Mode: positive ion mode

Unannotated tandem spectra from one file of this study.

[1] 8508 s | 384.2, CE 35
324.0:25 327.9:30 339.8:70 340.9:35 342.8:49 343.8:26 357.9:43 360.5:30 365.9:100 367.0:23

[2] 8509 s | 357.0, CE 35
268.9:24 284.5:14 286.0:22 287.0:65 312.7:35 330.7:17 338.8:35 344.4:16 347.9:15 356.8:100

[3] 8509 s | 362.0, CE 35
288.0:18 317.9:100 318.9:46 320.7:38 335.8:21 336.9:22 338.9:26 344.1:23 352.8:21 361.9:73

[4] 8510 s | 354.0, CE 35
283.0:25 309.9:40 310.8:34 311.9:20 312.8:31 327.8:22 331.0:48 335.2:32 336.0:53 353.6:100

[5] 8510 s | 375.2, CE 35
301.1:23 302.9:30 330.1:34 330.8:94 331.8:48 333.9:69 348.7:27 351.6:100 357.0:82 365.0:30

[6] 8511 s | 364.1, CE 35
306.0:22 319.0:34 319.9:100 321.0:22 322.9:22 337.6:22 338.7:19 340.9:25 345.8:33 363.8:78

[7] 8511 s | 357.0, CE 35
268.9:36 285.0:33 286.1:35 286.9:100 312.9:47 330.8:23 333.8:26 338.6:45 347.7:34 356.7:100

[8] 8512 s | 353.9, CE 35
281.9:39 283.0:84 309.7:100 312.1:41 329.8:51 330.9:69 335.2:67 336.0:72 350.9:38 353.9:95

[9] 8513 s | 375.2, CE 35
305.1:21 330.7:80 331.8:53 333.9:56 346.9:21 348.8:24 351.8:60 357.0:52 365.2:21 374.8:100

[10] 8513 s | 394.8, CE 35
320.1:50 334.3:42 337.9:41 351.0:100 353.1:48 368.7:53 369.8:51 376.1:69 385.3:61 394.9:93

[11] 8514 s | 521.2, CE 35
281.1:27 282.0:10 283.1:27 298.7:40 299.7:22 300.8:50 476.5:16 503.1:21 504.0:11 505.0:100

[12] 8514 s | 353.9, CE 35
283.1:51 310.0:73 312.1:37 327.8:27 329.9:27 330.8:41 335.3:30 336.0:53 344.9:25 353.9:100

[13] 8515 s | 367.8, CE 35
295.1:24 324.0:54 326.1:39 341.7:43 343.8:41 344.7:27 349.1:80 349.9:63 362.8:33 367.9:100

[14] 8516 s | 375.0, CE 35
303.0:23 330.0:24 330.8:51 331.8:39 333.9:39 349.0:33 351.1:22 351.8:51 356.8:100 369.8:35

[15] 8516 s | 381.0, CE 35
246.7:20 291.1:19 321.0:26 325.1:24 336.9:49 339.6:22 352.8:24 355.7:20 362.9:58 380.9:100

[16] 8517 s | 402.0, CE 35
339.8:34 357.7:100 360.9:52 375.8:31 378.2:34 379.0:30 383.3:29 384.1:56 392.4:35 401.9:93

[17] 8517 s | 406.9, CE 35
316.9:47 317.9:47 335.8:32 351.0:28 361.9:31 362.9:49 383.7:37 387.9:32 389.0:48 406.8:100

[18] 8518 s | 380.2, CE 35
291.7:73 306.0:58 307.9:84 324.0:55 335.9:100 351.6:72 353.9:65 354.7:60 356.8:67 362.1:85

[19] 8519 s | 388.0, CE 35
342.7:21 344.0:62 344.9:28 346.1:21 346.7:28 361.9:27 364.8:51 369.8:51 375.9:21 387.8:100

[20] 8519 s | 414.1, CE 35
301.1:37 342.0:25 357.9:30 369.9:66 370.8:65 372.9:43 385.8:30 390.8:39 395.8:61 413.9:100

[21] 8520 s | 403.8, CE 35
359.1:48 360.1:71 361.0:31 362.0:31 362.9:47 379.8:42 385.0:74 386.0:65 394.6:39 403.8:100

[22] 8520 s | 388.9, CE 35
344.7:54 345.8:53 347.1:30 348.0:31 363.9:32 365.7:47 369.9:37 371.0:80 379.6:30 388.8:100

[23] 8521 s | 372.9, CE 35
259.0:9 328.0:7 328.9:11 329.7:8 331.7:7 354.1:12 355.0:17 356.2:100 362.8:10 372.6:31

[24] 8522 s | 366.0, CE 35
275.8:23 309.9:19 321.7:63 322.9:38 339.7:36 341.0:31 342.9:26 347.8:56 356.7:19 365.8:100

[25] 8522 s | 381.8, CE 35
291.1:98 323.0:32 325.0:49 338.1:100 340.2:57 356.0:36 357.9:39 363.1:48 364.0:33 381.8:60

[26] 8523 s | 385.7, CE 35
326.2:25 341.0:32 341.9:28 342.9:21 343.9:33 359.9:25 361.9:22 366.9:73 368.1:48 385.8:100

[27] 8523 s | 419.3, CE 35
274.8:63 374.9:87 375.9:93 377.0:47 395.9:55 396.8:48 401.0:100 402.1:47 410.0:64 419.7:95

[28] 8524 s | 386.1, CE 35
314.2:14 328.0:13 341.9:25 342.8:11 344.8:22 360.7:17 362.9:19 367.8:48 376.8:12 385.8:100

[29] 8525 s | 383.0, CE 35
293.0:15 338.9:26 340.1:19 341.4:20 354.9:16 356.9:21 359.7:16 364.9:44 373.6:35 382.7:100

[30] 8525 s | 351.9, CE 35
282.1:79 307.9:97 310.2:30 311.0:29 325.0:28 325.7:44 329.0:50 333.2:67 333.9:42 351.6:100

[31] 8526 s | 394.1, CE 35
319.9:32 349.0:37 349.9:48 350.9:57 351.9:32 352.9:32 367.8:35 370.7:43 376.1:55 393.9:100

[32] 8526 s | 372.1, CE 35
128.9:44 146.8:46 240.9:37 258.8:87 328.0:30 348.7:28 353.8:61 356.0:19 362.7:26 371.8:100

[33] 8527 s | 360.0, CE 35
301.2:29 304.0:29 315.9:80 316.9:37 318.1:50 318.9:37 333.9:49 336.9:52 341.9:47 359.7:100

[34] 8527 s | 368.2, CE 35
293.9:43 296.0:29 297.1:30 298.2:33 323.8:72 325.1:31 327.1:47 341.6:77 344.7:75 350.0:100

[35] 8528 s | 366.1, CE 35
275.9:36 291.8:24 292.9:23 321.9:100 322.9:54 324.9:31 339.9:58 340.9:45 342.9:28 347.9:95

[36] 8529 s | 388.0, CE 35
315.9:34 328.1:26 342.9:26 344.0:56 346.3:34 346.9:34 364.8:60 369.3:41 370.0:73 387.9:100

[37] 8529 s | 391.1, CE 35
317.9:16 318.9:18 346.9:55 348.0:47 349.9:27 364.9:21 365.8:17 367.7:22 373.0:51 390.7:100

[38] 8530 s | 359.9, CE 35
270.9:53 286.9:45 288.9:45 315.8:100 316.9:97 318.8:63 336.2:84 342.1:78 354.8:47 360.0:67

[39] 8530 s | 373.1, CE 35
259.0:17 328.8:31 329.8:19 355.1:32 357.2:21 362.8:21 363.6:18 367.7:19 369.0:17 372.8:100

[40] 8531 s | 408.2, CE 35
317.9:100 318.8:66 334.9:30 335.7:37 336.7:26 363.8:27 364.8:28 379.7:24 389.9:51 407.8:70

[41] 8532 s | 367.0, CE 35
296.8:32 322.8:81 323.8:51 325.1:32 340.8:84 343.8:50 348.3:46 362.0:35 364.6:31 366.8:100

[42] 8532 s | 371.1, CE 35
296.9:18 300.8:19 327.0:42 327.9:27 329.9:39 347.8:43 353.0:53 355.2:100 361.5:23 370.7:99

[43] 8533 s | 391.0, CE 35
317.9:24 331.1:19 346.9:51 347.8:41 349.9:32 363.1:20 364.4:18 367.8:39 372.9:43 390.7:100

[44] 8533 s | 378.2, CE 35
265.9:25 321.9:90 333.0:35 333.9:100 334.9:51 336.9:43 351.8:34 352.7:27 354.8:34 359.9:44

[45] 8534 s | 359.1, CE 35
289.1:23 314.9:28 315.9:29 316.8:24 317.8:36 333.8:26 335.7:79 340.6:25 341.3:37 358.7:100

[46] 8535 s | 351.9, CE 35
282.2:76 307.1:29 307.8:100 310.1:52 325.8:39 328.0:33 328.8:40 333.1:35 334.1:48 351.9:49

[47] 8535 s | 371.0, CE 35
311.1:25 327.1:46 328.0:27 329.1:17 330.1:40 344.9:17 347.9:27 352.8:65 355.1:71 370.7:100

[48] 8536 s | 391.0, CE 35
316.7:18 318.9:21 328.9:17 346.2:19 347.0:36 347.9:19 365.7:24 367.8:31 372.9:62 390.7:100

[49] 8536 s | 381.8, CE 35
291.1:100 325.0:59 337.1:35 338.0:51 340.0:59 356.0:30 357.8:30 362.9:65 364.0:39 381.9:75

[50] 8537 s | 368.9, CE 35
298.9:26 324.7:41 327.0:26 327.9:17 342.6:30 345.8:34 350.0:21 351.0:43 363.3:19 368.9:100

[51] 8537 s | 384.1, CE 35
339.8:25 340.9:18 342.0:12 357.7:12 358.6:9 360.6:21 365.4:9 366.0:36 374.7:11 383.8:100

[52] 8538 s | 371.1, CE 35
327.0:33 329.0:14 344.6:17 347.7:31 352.9:34 354.4:15 355.1:100 361.7:15 362.8:14 370.9:55

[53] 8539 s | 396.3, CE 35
278.0:35 321.9:100 339.3:18 340.0:71 351.9:38 352.8:33 355.0:28 370.9:19 372.8:18 377.8:43

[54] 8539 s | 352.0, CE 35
282.1:100 307.8:78 308.8:37 310.0:33 310.9:38 326.0:31 328.9:52 333.3:32 334.0:53 351.7:91

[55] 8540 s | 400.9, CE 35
328.0:37 342.0:30 356.2:33 357.1:62 359.0:48 374.3:43 377.7:37 382.2:44 382.9:79 400.9:100

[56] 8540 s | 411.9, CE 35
367.7:100 368.8:57 370.1:35 385.6:79 386.8:18 387.8:24 393.2:20 393.9:24 402.6:17 411.9:45

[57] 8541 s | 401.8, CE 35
329.1:34 330.0:43 356.8:51 357.9:52 359.9:60 377.8:71 378.8:46 382.9:100 384.1:69 401.8:98

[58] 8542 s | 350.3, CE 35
289.7:36 305.9:90 306.9:52 308.9:58 322.0:48 323.8:41 324.7:40 326.8:100 327.8:34 331.9:68

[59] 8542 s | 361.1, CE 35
317.0:83 317.9:60 319.9:45 334.1:42 334.9:31 337.9:50 342.2:23 343.1:60 351.8:42 360.8:100

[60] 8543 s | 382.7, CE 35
292.0:45 318.1:46 322.2:42 338.1:96 339.0:62 341.0:95 354.7:36 358.7:50 364.0:95 382.8:100

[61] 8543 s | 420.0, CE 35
330.4:37 363.1:38 375.8:45 376.8:31 391.7:33 392.9:35 402.0:59 406.6:40 411.0:35 419.8:100

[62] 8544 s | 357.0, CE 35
269.1:22 285.0:27 286.0:33 287.0:70 312.8:31 314.0:24 333.8:23 338.0:16 339.0:25 356.8:100

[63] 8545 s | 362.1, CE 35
317.1:39 317.9:100 318.9:55 320.9:31 335.9:32 336.9:28 338.8:23 343.9:58 357.3:24 361.7:80

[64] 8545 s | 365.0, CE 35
291.0:38 306.0:41 320.1:46 320.9:66 321.8:50 323.2:33 339.9:39 341.9:49 346.9:79 365.0:100

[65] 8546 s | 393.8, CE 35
333.0:40 333.9:40 337.0:64 348.9:47 350.0:79 351.0:46 364.9:40 370.9:40 375.2:100 393.9:63

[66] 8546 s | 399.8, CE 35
255.0:51 339.5:29 355.5:61 356.3:63 358.1:37 375.9:45 381.1:65 381.9:39 392.2:27 399.8:100

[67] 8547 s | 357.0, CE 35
285.1:18 285.9:19 287.0:69 312.8:36 314.9:17 315.9:20 333.9:20 338.4:21 339.1:19 356.8:100

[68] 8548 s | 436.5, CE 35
346.0:21 361.9:28 362.8:23 364.0:21 391.9:36 393.0:46 394.9:46 409.7:28 412.6:55 418.0:100

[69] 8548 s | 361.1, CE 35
286.9:20 300.6:21 316.8:73 317.9:52 319.9:29 332.9:20 334.8:40 337.7:63 342.9:55 360.8:100

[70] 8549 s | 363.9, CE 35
318.7:69 319.8:100 320.8:20 321.8:21 335.6:28 337.9:27 340.8:23 345.4:29 346.1:21 363.8:54

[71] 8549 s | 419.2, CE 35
126.8:30 148.8:35 274.8:100 375.0:40 375.9:42 376.8:31 392.9:29 395.6:51 401.1:59 410.1:41

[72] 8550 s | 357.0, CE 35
269.0:17 285.0:23 286.0:21 287.0:61 312.3:21 313.0:25 328.8:17 330.9:23 339.1:21 356.7:100

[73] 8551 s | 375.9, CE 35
316.0:45 330.9:49 331.8:100 333.0:42 348.0:38 349.8:48 352.8:53 357.8:54 358.9:37 375.8:88

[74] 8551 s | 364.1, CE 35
291.9:24 306.0:26 318.8:35 319.9:100 320.9:26 323.0:25 337.7:21 340.9:36 345.9:37 363.8:82

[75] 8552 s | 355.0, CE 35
267.0:28 268.9:9 285.0:100 310.9:13 327.0:7 328.5:9 331.8:10 336.8:12 344.7:7 354.8:30

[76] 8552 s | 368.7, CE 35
293.9:38 323.8:74 324.9:77 327.0:71 342.8:45 343.8:36 344.8:50 350.0:92 350.9:58 368.9:100

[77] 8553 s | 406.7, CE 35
316.9:60 333.0:34 346.1:32 362.0:61 362.9:51 364.0:37 365.9:32 382.9:46 387.9:56 406.7:100

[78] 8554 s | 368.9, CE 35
324.0:41 324.8:51 327.1:68 328.0:40 342.9:39 345.8:35 350.2:52 351.0:73 363.9:37 368.9:100

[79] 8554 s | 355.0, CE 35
267.0:33 285.0:100 310.3:7 310.9:9 326.8:7 331.8:9 337.0:11 344.7:7 345.7:7 354.9:19

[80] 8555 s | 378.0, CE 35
305.8:26 321.9:93 333.0:49 333.8:100 334.8:40 336.8:27 351.9:43 353.1:25 359.8:79 377.9:90

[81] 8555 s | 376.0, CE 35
303.9:48 316.0:50 331.0:64 331.9:100 332.8:64 334.9:46 347.8:41 353.0:67 358.1:62 376.1:91

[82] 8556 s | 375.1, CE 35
300.9:18 302.9:17 330.8:62 331.9:36 332.9:17 333.9:32 351.7:45 357.0:45 365.6:23 374.8:100

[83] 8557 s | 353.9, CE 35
283.2:39 309.9:53 311.1:27 313.0:33 327.4:28 328.3:28 330.7:28 335.6:43 344.8:27 353.9:100

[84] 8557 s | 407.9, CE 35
317.7:100 318.9:24 334.0:20 335.1:23 335.7:20 363.9:23 365.9:20 384.8:19 390.0:17 407.9:39

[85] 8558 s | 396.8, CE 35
278.0:52 320.9:19 321.9:85 339.8:100 351.8:17 352.8:23 354.9:34 378.1:18 378.9:20 396.8:38

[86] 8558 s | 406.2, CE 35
315.9:30 316.9:26 333.9:38 362.0:57 362.9:44 364.0:27 364.8:45 382.5:37 387.8:100 405.8:98

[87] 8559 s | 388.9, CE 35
315.3:46 343.9:90 344.9:48 346.0:62 347.2:55 347.9:41 365.7:54 370.1:38 371.1:71 388.8:100

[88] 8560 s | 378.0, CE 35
265.7:35 306.0:32 321.9:66 333.0:88 333.9:100 336.9:36 350.1:39 354.7:29 360.0:60 377.9:77

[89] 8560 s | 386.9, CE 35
326.9:26 329.1:32 342.8:44 343.8:26 345.9:20 361.0:24 363.7:28 367.9:25 369.0:50 386.8:100

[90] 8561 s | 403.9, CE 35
360.0:68 360.8:24 362.9:41 377.9:31 378.8:26 379.7:26 385.2:40 386.0:45 394.0:26 403.8:100

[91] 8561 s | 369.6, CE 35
298.6:56 299.9:25 310.2:32 324.9:43 325.9:41 327.0:52 327.9:66 345.9:65 350.9:100 369.9:31

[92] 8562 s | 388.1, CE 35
313.9:18 327.9:18 344.0:37 346.0:25 347.0:34 352.5:18 364.5:57 370.1:59 378.7:21 387.7:100

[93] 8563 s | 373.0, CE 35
147.0:34 259.1:44 260.0:42 328.9:33 331.9:32 349.6:50 355.0:68 356.1:94 357.2:32 372.8:100

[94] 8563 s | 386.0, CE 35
326.0:10 329.2:12 342.1:19 344.2:11 345.0:16 359.9:10 362.1:10 362.9:11 368.0:37 385.7:100

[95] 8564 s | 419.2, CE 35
148.9:38 274.5:85 293.1:50 359.1:35 375.0:61 375.9:53 392.7:43 400.9:40 407.3:40 418.9:100

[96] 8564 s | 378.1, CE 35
265.8:36 322.0:70 332.7:32 333.9:100 334.9:28 350.0:28 351.9:38 354.7:26 359.8:67 377.8:69

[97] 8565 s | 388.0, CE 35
315.9:24 343.9:51 345.0:22 346.9:30 359.7:20 361.8:27 364.8:45 370.1:47 383.0:23 387.8:100

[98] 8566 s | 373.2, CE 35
298.9:39 328.8:40 329.9:36 331.9:46 346.9:25 349.7:55 355.0:74 357.3:100 362.9:23 367.8:22

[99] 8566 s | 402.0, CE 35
329.8:38 342.1:23 343.1:21 357.8:66 359.0:32 360.0:23 360.9:41 378.9:47 383.9:75 401.8:100

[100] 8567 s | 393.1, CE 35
148.9:68 302.8:33 320.9:26 336.9:47 349.1:45 350.1:30 351.6:26 366.8:34 375.0:37 392.8:100

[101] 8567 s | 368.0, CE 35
323.9:53 324.9:30 325.9:29 326.8:39 341.8:36 344.1:28 344.9:24 349.3:29 349.9:67 367.6:100

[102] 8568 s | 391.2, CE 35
148.9:30 320.0:29 346.9:100 347.9:33 349.8:38 362.8:25 364.7:33 365.8:28 367.8:72 372.9:93

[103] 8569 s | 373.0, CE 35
259.0:34 260.0:35 328.8:27 329.8:25 332.0:24 349.9:34 355.1:34 356.0:100 363.3:41 373.0:50

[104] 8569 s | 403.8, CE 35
345.1:45 359.1:93 360.0:68 361.0:56 362.8:60 377.8:47 379.8:61 385.0:61 385.9:83 403.9:100

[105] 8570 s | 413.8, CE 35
301.1:58 357.9:44 370.0:100 371.0:34 372.3:40 373.0:44 390.9:63 394.9:37 395.8:99 413.9:88

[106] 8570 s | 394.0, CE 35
303.9:36 323.0:30 337.1:54 349.8:44 350.9:44 370.8:41 374.9:33 376.1:51 384.4:48 393.9:100

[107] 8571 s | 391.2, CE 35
149.0:49 316.9:28 318.9:42 346.8:64 347.9:55 350.0:64 365.6:35 367.1:26 367.8:40 373.2:100

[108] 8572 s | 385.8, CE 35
329.0:22 341.1:27 342.0:49 343.0:22 343.8:26 362.9:42 366.9:56 368.0:45 376.2:22 385.8:100

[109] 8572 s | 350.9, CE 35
275.1:57 306.2:34 306.8:69 307.8:53 324.4:62 327.9:81 332.4:40 333.1:31 340.9:27 350.9:100

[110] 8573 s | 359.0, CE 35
245.0:26 298.9:33 314.9:65 315.9:27 317.8:48 332.0:34 334.0:32 335.9:83 341.1:34 358.9:100

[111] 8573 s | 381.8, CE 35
291.0:79 322.2:25 325.0:38 338.0:45 338.9:28 340.0:41 362.9:59 363.9:38 372.6:29 381.7:100

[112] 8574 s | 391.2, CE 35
302.9:12 346.9:31 347.9:23 349.9:27 364.9:15 365.8:15 367.8:29 372.9:24 382.0:11 390.8:100

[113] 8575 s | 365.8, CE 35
320.9:43 321.9:100 322.9:33 324.0:60 339.8:33 340.9:35 341.9:40 347.2:75 348.0:49 365.9:77

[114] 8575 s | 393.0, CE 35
148.8:100 149.9:43 278.9:30 279.9:41 302.8:33 320.9:36 349.9:29 351.8:38 374.7:51 392.9:56

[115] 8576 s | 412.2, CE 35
337.8:15 349.8:21 367.9:100 368.8:51 370.9:26 385.0:18 385.8:46 386.6:19 388.7:21 393.9:62

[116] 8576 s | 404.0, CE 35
329.2:28 331.1:27 360.0:72 360.9:29 362.1:32 362.8:50 378.9:32 380.8:41 386.0:60 404.0:100

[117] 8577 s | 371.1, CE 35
296.9:12 326.9:19 328.0:17 329.9:16 347.8:19 353.1:23 354.5:11 355.2:100 365.6:10 370.8:69

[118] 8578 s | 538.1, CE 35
281.1:29 282.0:28 283.0:18 298.2:8 298.9:38 299.8:33 300.8:18 416.1:6 519.9:100 521.0:47
